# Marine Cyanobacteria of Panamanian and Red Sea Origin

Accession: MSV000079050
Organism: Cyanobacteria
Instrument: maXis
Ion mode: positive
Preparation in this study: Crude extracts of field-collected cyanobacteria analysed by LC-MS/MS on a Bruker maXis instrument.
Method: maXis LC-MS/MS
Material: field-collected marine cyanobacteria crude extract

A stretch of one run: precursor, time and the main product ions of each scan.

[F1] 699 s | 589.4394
(85.0809,5)
(156.0745,5)
(177.0547,7)
(187.1142,4)
(251.0915,4)
(266.1538,5)
(266.2771,5)
(310.2291,6)
(330.0981,5)
(385.1483,3)
(423.3421,5)
(463.3025,4)
(575.5141,3)
(586.4398,5)
(586.5140,5)
(587.2190,5)
(587.4154,18)
(589.4423,100)

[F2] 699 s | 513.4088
(239.2351,7)
(243.1346,5)
(251.2342,4)
(287.2333,7)
(413.2625,5)
(414.2530,3)
(469.3869,3)
(511.2729,5)
(511.3592,56)
(511.7999,4)
(513.4118,100)

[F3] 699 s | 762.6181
(144.1022,12)
(184.0780,6)
(191.1101,5)
(236.1488,51)
(237.1506,6)
(259.0834,6)
(265.1089,10)
(323.1072,10)
(405.1741,10)
(406.3392,5)
(420.3626,5)
(474.3810,6)
(480.3674,6)
(481.3694,5)
(482.3819,15)
(496.3541,8)
(497.3826,7)
(498.3775,19)
(500.3932,92)
(501.3990,17)
(501.4538,9)
(502.4079,11)
(503.4131,7)
(535.3242,7)
(536.3328,11)
(647.4502,20)
(648.4521,6)
(671.5156,6)
(758.4866,8)
(758.5840,6)
(759.3528,8)
(759.4865,13)
(759.5791,96)
(760.4871,11)
(760.5825,47)
(762.6180,100)

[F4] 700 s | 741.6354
(144.1026,7)
(145.1076,5)
(155.1096,7)
(184.0736,14)
(218.1381,5)
(236.1489,41)
(237.1559,10)
(238.1536,8)
(253.0710,6)
(254.1652,7)
(295.1733,6)
(351.2133,5)
(456.3707,8)
(457.3682,7)
(458.3654,6)
(470.3821,5)
(473.3720,7)
(474.3784,41)
(475.3843,27)
(476.3869,14)
(482.3770,9)
(487.2640,5)
(488.3950,25)
(490.3904,7)
(498.3819,5)
(499.3845,7)
(500.3923,25)
(501.3955,9)
(502.4038,6)
(663.4867,7)
(685.4763,7)
(737.6111,84)
(738.6196,100)
(739.4962,5)
(739.6268,45)
(741.6418,29)

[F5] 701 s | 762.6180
(184.0712,8)
(207.1040,7)
(236.1481,40)
(237.1514,9)
(263.0959,8)
(265.1109,5)
(272.1356,6)
(283.1186,8)
(293.1753,8)
(416.4052,6)
(436.3862,9)
(475.3815,6)
(480.3728,10)
(481.3874,7)
(482.3743,10)
(484.4039,5)
(498.3793,18)
(499.3866,8)
(500.3951,48)
(501.3945,22)
(502.4028,9)
(502.5445,7)
(535.3305,6)
(647.4476,12)
(648.4437,6)
(649.4515,6)
(743.5565,5)
(744.5356,6)
(745.6168,6)
(753.8752,7)
(758.5776,6)
(759.4630,6)
(759.5780,49)
(760.4899,21)
(760.5827,57)
(762.6210,100)

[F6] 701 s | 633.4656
(145.0278,7)
(177.0551,34)
(178.0643,6)
(287.1464,5)
(371.2173,5)
(499.3528,6)
(533.2545,18)
(534.2493,9)
(561.2875,12)
(563.2974,7)
(575.3021,7)
(576.3132,6)
(577.2698,4)
(577.4547,6)
(593.2802,19)
(618.4435,7)
(630.4334,5)
(630.4846,8)
(631.3157,6)
(631.4384,10)
(633.4729,100)

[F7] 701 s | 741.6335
(127.0407,6)
(144.1031,13)
(215.0905,5)
(236.1477,76)
(237.1531,12)
(238.1530,8)
(277.1535,13)
(295.1533,6)
(299.0755,6)
(411.3517,6)
(456.3629,15)
(457.3726,10)
(470.3879,6)
(471.3762,8)
(473.3757,6)
(474.3783,55)
(475.3832,46)
(476.3774,12)
(477.3855,9)
(481.3653,6)
(482.3855,7)
(488.3923,30)
(489.4001,22)
(490.3929,6)
(499.3895,16)
(500.3892,20)
(501.3927,9)
(502.4040,6)
(553.3592,7)
(617.5637,6)
(663.5079,8)
(737.6083,98)
(738.6196,100)
(739.3873,6)
(739.6204,66)
(741.6408,35)

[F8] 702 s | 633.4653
(55.0125,4)
(145.0279,7)
(146.0298,6)
(146.1175,4)
(155.0671,3)
(177.0552,49)
(178.0565,5)
(179.0595,3)
(200.1025,6)
(223.1449,3)
(259.1207,5)
(335.1211,4)
(375.3523,4)
(381.1919,3)
(460.2545,3)
(519.2255,3)
(533.2495,5)
(534.2474,3)
(535.2474,3)
(576.2955,3)
(577.4547,8)
(593.2739,8)
(594.2820,4)
(617.4512,11)
(618.4539,4)
(631.4142,4)
(631.4583,4)
(633.4676,100)

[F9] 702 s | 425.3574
(135.1186,6)
(197.1310,5)
(208.2419,6)
(270.1905,4)
(385.3807,4)
(406.3440,5)
(409.3438,4)
(410.4085,6)
(419.7602,5)
(425.3594,100)

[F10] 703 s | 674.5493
(110.1052,38)
(121.0652,23)
(177.1223,22)
(205.0849,25)
(207.1004,50)
(217.0860,21)
(218.0966,29)
(219.0611,34)
(237.0770,31)
(239.1071,50)
(242.2486,76)
(243.1156,27)
(252.2657,37)
(262.0814,24)
(270.2791,63)
(275.2441,21)
(279.0896,44)
(288.2864,39)
(303.1964,26)
(353.1609,38)
(449.2144,40)
(494.4870,69)
(495.4984,54)
(512.4993,100)
(513.5004,24)
(514.5226,24)
(562.3275,27)
(595.4070,34)
(655.5929,35)
(656.5329,29)
(671.5037,31)
(671.5720,41)
(672.3995,36)
(672.4450,59)
(672.5392,97)
(672.6164,42)

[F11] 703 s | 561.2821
(282.2833,3)
(376.0966,4)
(377.3087,4)
(447.1820,4)
(448.2624,5)
(460.2541,6)
(461.2735,3)
(462.2067,5)
(462.2633,4)
(475.2104,6)
(476.2151,21)
(477.2195,4)
(478.2368,3)
(487.2238,5)
(487.2497,4)
(488.2127,4)
(488.2555,5)
(489.2263,9)
(489.2814,5)
(490.2286,3)
(491.2373,3)
(503.2137,4)
(504.2524,20)
(505.2505,11)
(515.2424,7)
(516.2424,17)
(517.2156,5)
(517.2548,6)
(518.2674,6)
(532.2436,23)
(533.2485,13)
(534.2566,6)
(541.4015,5)
(559.3824,5)
(559.4440,6)
(561.2855,100)

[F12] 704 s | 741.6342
(144.0998,10)
(177.0535,3)
(187.1482,4)
(236.1486,58)
(237.1517,14)
(238.1568,7)
(353.3706,4)
(455.2755,5)
(456.3695,9)
(457.3654,8)
(458.4004,3)
(470.3863,7)
(471.3921,3)
(473.3671,5)
(474.3761,33)
(475.3808,37)
(476.3836,10)
(477.3985,5)
(480.3702,10)
(481.3686,12)
(488.3942,27)
(489.3969,16)
(498.3809,15)
(499.3820,7)
(499.4260,4)
(500.3908,10)
(501.3971,8)
(651.9549,4)
(682.4643,3)
(685.4758,5)
(721.6051,3)
(737.6094,76)
(738.6163,100)
(739.4691,5)
(739.6235,38)
(741.6406,32)

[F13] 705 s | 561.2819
(203.0318,3)
(447.2214,3)
(448.2639,5)
(460.2615,3)
(461.1971,4)
(461.2376,4)
(473.1984,14)
(475.2089,11)
(476.2196,16)
(477.2280,8)
(479.2413,3)
(487.2432,3)
(488.2194,4)
(488.2507,7)
(489.2279,13)
(490.2268,4)
(503.2072,5)
(504.2523,26)
(505.2062,3)
(505.2621,11)
(506.2590,4)
(515.2433,7)
(516.2441,11)
(517.2423,7)
(517.2546,8)
(518.2268,4)
(518.2723,3)
(519.2333,3)
(532.2455,49)
(533.2501,21)
(534.2571,6)
(535.2477,3)
(535.3110,6)
(559.3813,9)
(559.4343,3)
(561.2853,100)

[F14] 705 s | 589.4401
(126.0833,4)
(149.0616,4)
(156.0722,6)
(167.0690,3)
(193.0575,3)
(199.0868,3)
(211.0541,3)
(337.1648,3)
(399.2791,5)
(463.3024,3)
(479.2589,3)
(480.2617,4)
(586.4142,2)
(587.4119,7)
(589.4445,100)

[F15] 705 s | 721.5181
(116.0674,5)
(184.0734,3)
(185.0780,5)
(231.1079,2)
(236.1566,2)
(265.2580,4)
(325.1047,2)
(360.2722,4)
(380.3153,10)
(381.3190,4)
(439.3872,4)
(440.3864,3)
(460.3996,6)
(468.8103,3)
(574.3936,3)
(663.4860,3)
(685.4441,3)
(717.5529,6)
(718.4483,5)
(718.5053,3)
(718.5406,3)
(719.5042,7)
(719.5972,7)
(721.5233,100)

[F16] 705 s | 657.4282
(139.8973,8)
(161.1416,9)
(223.1411,6)
(224.1454,6)
(353.2084,10)
(403.2379,6)
(488.3324,6)
(529.3709,10)
(599.4484,9)
(627.3178,5)
(654.5015,10)
(655.4784,11)
(657.4348,100)

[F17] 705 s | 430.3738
(105.0671,6)
(109.0665,9)
(116.0670,10)
(121.0996,5)
(135.1149,8)
(143.0871,13)
(145.1043,11)
(146.1058,5)
(149.1300,5)
(159.1183,25)
(161.0975,6)
(163.1441,6)
(173.1275,11)
(175.1128,32)
(175.1404,5)
(177.1324,6)
(185.1315,5)
(189.1274,13)
(197.1252,12)
(199.1456,5)
(202.1741,8)
(211.1457,12)
(212.1609,7)
(221.2257,6)
(225.1562,9)
(243.1715,6)
(247.1679,7)
(253.1943,8)
(276.0328,8)
(358.1914,8)
(393.3520,9)
(411.3653,20)
(427.3696,16)
(428.2314,7)
(428.4150,9)
(430.3753,100)

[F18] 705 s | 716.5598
(133.0830,12)
(145.0605,23)
(146.1188,25)
(147.0838,15)
(184.0734,34)
(236.1546,11)
(247.2138,12)
(255.0992,14)
(262.2529,15)
(263.2642,27)
(280.2685,29)
(303.1317,11)
(380.3104,11)
(400.2550,16)
(439.3799,11)
(457.3592,13)
(460.3950,11)
(473.3643,25)
(474.3846,14)
(534.4907,11)
(535.2679,12)
(536.2806,17)
(561.3065,12)
(573.3854,12)
(584.3346,13)
(696.5363,15)
(697.5598,21)
(712.5896,54)
(712.7003,28)
(713.3566,14)
(713.6087,24)
(714.3672,29)
(714.5198,17)
(714.5818,20)
(716.5633,100)

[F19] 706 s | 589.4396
(127.0346,2)
(137.0573,3)
(137.1283,3)
(149.0591,2)
(156.0797,4)
(167.0751,4)
(177.0875,2)
(199.0956,5)
(211.0659,4)
(215.1001,2)
(235.0656,2)
(309.1371,3)
(313.7138,3)
(335.2582,4)
(337.1653,2)
(383.2136,2)
(405.1822,2)
(406.2056,2)
(419.2580,2)
(439.3283,2)
(463.3055,3)
(471.3890,3)
(479.2597,4)
(480.2785,2)
(488.2169,2)
(503.2517,3)
(521.2874,2)
(549.2878,2)
(575.4636,2)
(586.3871,2)
(586.4639,3)
(587.3257,2)
(587.4277,8)
(589.4449,100)

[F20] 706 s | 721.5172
(144.1111,3)
(170.1020,2)
(184.0727,4)
(217.1097,2)
(217.1904,3)
(227.1247,5)
(243.1197,3)
(287.1491,3)
(336.2439,3)
(379.7390,3)
(380.3145,16)
(381.3223,5)
(439.3900,2)
(460.4121,7)
(475.3798,3)
(717.5668,4)
(719.4641,4)
(719.6015,2)
(721.5218,100)

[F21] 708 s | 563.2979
(405.2040,2)
(433.2053,2)
(433.2518,3)
(434.2072,2)
(435.2536,11)
(436.2576,4)
(447.2146,10)
(448.2264,2)
(449.2417,2)
(459.2198,2)
(461.2276,4)
(462.2379,3)
(473.1974,2)
(475.2138,3)
(476.2177,4)
(477.2203,2)
(487.2132,2)
(489.2312,2)
(504.2497,6)
(505.2541,5)
(507.2743,4)
(515.2328,3)
(516.2567,3)
(517.2586,7)
(532.2491,6)
(533.2517,3)
(534.2568,2)
(535.2861,10)
(535.3029,13)
(536.2813,4)
(536.2957,6)
(537.2795,2)
(548.2728,2)
(561.2866,22)
(561.4006,2)
(563.3019,100)

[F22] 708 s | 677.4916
(135.0834,2)
(136.0683,2)
(187.0776,3)
(200.0962,2)
(239.0854,2)
(240.0953,1)
(243.1139,1)
(264.2615,1)
(271.1728,1)
(282.2864,2)
(287.1511,3)
(377.2896,2)
(493.2572,2)
(507.2945,2)
(551.3521,1)
(577.4264,1)
(617.4117,2)
(633.4201,1)
(674.4607,2)
(675.4734,3)
(675.6034,1)
(677.4961,100)

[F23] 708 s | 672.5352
(121.0649,40)
(133.0898,27)
(136.0637,31)
(149.1320,21)
(156.0771,34)
(177.1110,30)
(181.1034,26)
(199.0985,15)
(221.0765,35)
(247.2077,25)
(279.0852,16)
(285.0399,29)
(287.1558,23)
(294.1353,21)
(325.2451,29)
(339.3406,18)
(340.2137,14)
(431.0829,15)
(461.2424,16)
(529.3710,76)
(530.3788,18)
(565.3193,18)
(610.4844,33)
(654.6067,14)
(655.5213,46)
(669.4129,17)
(669.4926,22)
(669.5721,24)
(669.6257,38)
(670.3727,17)
(670.5418,23)
(670.5851,32)
(670.6223,18)
(672.5396,100)

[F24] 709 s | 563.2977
(134.0897,3)
(146.0298,3)
(291.2346,3)
(405.2034,3)
(433.1982,3)
(433.2944,3)
(434.2481,6)
(435.2553,13)
(436.2483,4)
(447.2245,6)
(448.2227,8)
(449.2548,3)
(461.2376,3)
(462.2466,4)
(476.2133,3)
(476.2647,3)
(489.2231,4)
(504.2513,6)
(506.2359,4)
(507.2807,5)
(514.2267,3)
(517.2679,6)
(519.2388,4)
(521.2722,3)
(532.2438,4)
(533.2525,3)
(534.2637,3)
(535.2777,11)
(535.3018,13)
(536.2745,6)
(536.3066,12)
(548.2789,3)
(560.3929,7)
(561.2864,21)
(561.4112,11)
(563.2999,100)

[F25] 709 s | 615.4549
(134.1243,7)
(145.0275,10)
(177.0583,6)
(178.0577,7)
(243.2121,8)
(280.1967,6)
(280.2276,6)
(411.3591,5)
(428.3654,7)
(469.3571,5)
(545.4215,7)
(597.4752,6)
(601.5130,5)
(612.4276,7)
(612.5171,10)
(613.3426,8)
(613.4496,17)
(615.4606,100)

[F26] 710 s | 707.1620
(115.1069,6)
(144.0983,8)
(162.1123,8)
(174.1275,5)
(207.1445,5)
(225.0627,8)
(236.1485,52)
(237.1535,7)
(244.1714,7)
(303.2107,6)
(309.1881,4)
(371.1059,4)
(373.1042,8)
(431.0824,6)
(446.3553,8)
(454.3541,18)
(455.3600,3)
(456.3725,18)
(457.3768,5)
(471.2876,4)
(472.3615,28)
(473.3671,10)
(474.3804,100)
(475.3820,24)
(476.3950,4)
(500.3929,4)
(703.4979,9)
(703.6172,5)
(704.2862,4)
(704.4928,5)
(704.6017,5)
(705.4009,4)
(705.4952,19)
(705.5986,5)
(707.1666,23)

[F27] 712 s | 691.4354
(108.0882,7)
(115.0727,7)
(146.1162,9)
(151.0641,6)
(166.1293,6)
(175.1311,7)
(205.0840,17)
(207.1031,7)
(223.0941,6)
(233.0820,15)
(251.0935,39)
(262.1190,6)
(273.1916,7)
(308.1579,6)
(332.1482,6)
(362.1792,5)
(383.1568,7)
(394.3582,6)
(407.1646,7)
(408.2440,8)
(503.3373,5)
(514.3617,7)
(519.2947,8)
(576.3672,6)
(579.3091,5)
(581.3218,5)
(631.4158,10)
(632.4298,8)
(649.4009,5)
(687.4645,7)
(687.5933,6)
(688.3114,7)
(688.4746,13)
(689.3110,8)
(689.4814,18)
(691.4365,100)

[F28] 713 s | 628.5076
(133.0851,49)
(170.0911,53)
(243.1809,51)
(314.2711,34)
(359.2084,38)
(467.3711,38)
(470.2061,50)
(485.3463,100)
(486.3428,44)
(507.3395,51)
(572.9741,51)
(611.4818,97)
(612.4963,52)
(625.6238,56)
(626.3976,72)
(626.4962,44)

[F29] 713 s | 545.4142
(155.0679,2)
(171.0603,4)
(183.1080,2)
(191.1772,2)
(210.1901,2)
(219.1170,2)
(253.2002,2)
(293.1382,7)
(324.2482,2)
(333.1643,1)
(334.1638,2)
(347.1773,1)
(419.2773,7)
(420.2798,3)
(459.2954,2)
(527.4564,2)
(543.3321,2)
(543.3820,3)
(543.4243,2)
(545.4193,100)

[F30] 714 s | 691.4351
(108.0819,3)
(129.0595,3)
(144.1060,3)
(161.0903,2)
(166.1379,3)
(205.0865,10)
(223.0939,4)
(233.0803,5)
(233.1083,3)
(234.0889,2)
(251.0895,28)
(252.0969,8)
(269.1003,10)
(279.1606,2)
(325.1599,7)
(326.1594,2)
(403.1973,2)
(459.2697,4)
(463.2246,3)
(519.2899,10)
(571.3961,2)
(572.4112,3)
(576.3475,3)
(579.3122,3)
(580.3394,2)
(581.3254,4)
(631.4190,7)
(632.4219,6)
(633.4260,3)
(671.5317,2)
(672.6595,2)
(688.4752,5)
(688.5964,3)
(689.4964,16)
(689.6198,4)
(691.4366,100)
